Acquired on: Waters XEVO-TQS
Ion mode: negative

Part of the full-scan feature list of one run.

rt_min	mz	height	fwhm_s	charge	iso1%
12.27	324.897	3.2e6	169	-	-
12.27	498.695	3.1e6	129	-	-
12.27	135.655	2.9e6	53	-	-
12.27	179.511	2.8e6	79	-	-
12.27	499.015	2.7e6	42	-	-
12.27	176.822	2.6e6	69	-	-
12.27	180.343	2.0e6	26	-	-
12.32	94.552	7.4e6	148	-	-
12.32	325.153	4.2e6	155	-	-
12.32	339.109	4.2e6	182	-	-
12.32	135.911	3.2e6	155	-	-
12.32	116.704	3.2e6	87	-	-
12.32	240.842	2.6e6	40	-	-
12.32	240.906	2.4e6	50	-	-
12.32	179.639	2.4e6	32	-	-
12.32	420.599	2.3e6	24	-	-
12.32	399.027	1.9e6	24	-	-
12.32	451.902	1.6e6	29	-	-
12.36	172.852	1.1e7	105	-	-
12.36	156.783	5.4e6	145	-	-
12.36	256.206	3.7e6	121	-	-
12.36	241.034	3.7e6	24	-	-
12.36	135.591	3.0e6	148	-	-
12.36	136.232	3.0e6	79	-	-
12.36	227.142	1.8e6	34	-	-
12.40	173.108	6.4e6	153	-	-
12.40	196.988	5.9e6	55	-	-
12.40	119.201	5.3e6	95	-	-
12.40	196.860	4.9e6	74	-	-
12.40	118.625	4.8e6	45	-	-
12.40	265.105	3.9e6	121	-	-
12.40	196.604	3.9e6	124	-	-
12.40	269.074	3.9e6	40	-	-
12.40	176.950	3.1e6	113	-	-
12.40	293.081	2.6e6	119	-	-
12.40	353.000	2.4e6	34	-	-
12.40	452.158	1.9e6	26	-	-
12.40	137.768	1.7e6	21	-	-
12.40	151.405	1.6e6	16	-	-
12.45	173.172	6.9e6	90	-	-
